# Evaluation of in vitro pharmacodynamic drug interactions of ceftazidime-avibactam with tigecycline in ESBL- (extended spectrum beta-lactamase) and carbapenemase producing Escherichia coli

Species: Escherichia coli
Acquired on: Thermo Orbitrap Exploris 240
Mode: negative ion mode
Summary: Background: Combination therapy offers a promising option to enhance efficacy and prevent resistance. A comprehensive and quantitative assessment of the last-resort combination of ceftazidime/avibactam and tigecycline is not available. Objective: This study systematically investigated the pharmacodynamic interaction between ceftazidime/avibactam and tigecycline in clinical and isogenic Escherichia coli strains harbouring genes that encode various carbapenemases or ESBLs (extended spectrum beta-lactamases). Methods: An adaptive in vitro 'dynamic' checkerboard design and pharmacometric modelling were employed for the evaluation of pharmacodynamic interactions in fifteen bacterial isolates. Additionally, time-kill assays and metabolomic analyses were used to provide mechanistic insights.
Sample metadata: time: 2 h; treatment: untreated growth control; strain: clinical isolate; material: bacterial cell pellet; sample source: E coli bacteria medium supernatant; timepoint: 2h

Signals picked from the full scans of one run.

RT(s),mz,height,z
440,219.8456,1.5e5,-
440,265.0379,1.5e5,-
440,221.8427,1.1e5,-
440,206.9747,1.0e5,-
440,213.8800,9.8e4,-
440,256.8221,8.2e4,-
440,171.8319,7.6e4,-
440,253.8270,6.8e4,-
441,159.9057,1.2e6,1
441,179.9558,1.8e5,1
441,170.8297,1.7e5,-
442,119.0730,1.2e6,-
442,214.9930,9.4e4,-
442,116.9287,6.7e4,-
443,132.8865,1.2e6,-
443,257.1145,4.6e5,1
444,134.8950,7.2e5,-
444,134.8838,1.9e5,-
445,146.8670,1.7e5,-
446,133.8872,1.2e5,-
446,156.9311,7.0e4,-
447,275.9355,1.6e5,-
447,174.9644,1.3e5,-
447,336.8988,2.2e5,1
448,60.0173,1.9e6,1
448,172.9581,7.7e5,-
448,276.9317,5.5e5,-
448,286.9121,5.1e5,-
448,154.9476,2.4e5,-
448,311.9123,2.3e5,-
448,287.9117,8.8e4,-
448,198.9545,1.7e6,-
448,330.9192,1.3e6,1
448,210.9318,1.0e6,-
448,312.9086,9.2e5,1
448,258.9212,7.6e5,-
448,197.9581,4.0e5,-
448,161.8425,3.9e5,-
448,329.9229,3.6e5,-
448,300.9682,3.2e5,-
448,171.8344,3.1e5,-
448,257.9249,1.9e5,-
448,277.9779,1.8e5,-
448,144.8699,1.6e5,-
448,199.9541,1.6e5,-
448,259.9209,1.4e5,-
448,360.9355,8.9e4,1
448,302.9281,8.8e4,-
448,273.0843,8.7e4,-
448,440.9927,8.1e4,1
448,211.9316,7.9e4,-
448,404.9423,7.8e4,-
448,325.0048,6.9e4,-
449,276.9781,8.6e5,-
449,234.9312,2.0e5,-
449,222.9909,1.4e5,-
449,434.8931,9.5e4,-
449,236.9282,9.0e4,-
449,299.9719,8.5e4,-
449,344.9755,6.8e4,-
450,232.9248,5.2e5,-
450,284.0040,1.6e5,-
450,380.9060,1.3e5,-
450,333.9159,1.0e5,-
450,233.9348,7.1e4,-
450,278.9751,3.5e5,-
450,159.8454,3.3e5,-
450,313.9601,2.6e5,-
450,275.9818,2.2e5,-
450,186.1214,8.2e4,-
450,310.9350,7.7e4,-
450,243.0277,7.2e4,-
450,324.9450,7.0e4,-
451,314.9580,1.4e6,-
451,293.1761,1.2e6,1
451,128.0355,1.2e6,-
451,250.9817,7.4e5,-
451,117.0195,6.8e5,-
451,215.0330,3.7e5,-
451,220.9712,3.3e5,-
451,173.8314,3.1e5,-
451,252.9788,3.1e5,-
451,173.0044,2.7e5,-
451,315.9565,2.1e5,-
451,288.9091,2.1e5,-
451,196.9945,2.0e5,-
451,251.9454,1.9e5,-
451,96.9222,1.5e5,-
451,241.0015,1.3e5,-
451,319.9541,1.3e5,-
451,280.9380,1.3e5,-
451,328.1689,1.1e5,1
451,378.0187,9.1e4,-
451,173.9577,8.1e4,-
451,308.0713,8.0e4,-
451,251.9813,7.5e4,-
451,273.9896,6.9e4,-
451,176.9615,6.7e4,-
452,180.0668,1.1e6,1
452,222.0636,9.0e5,1
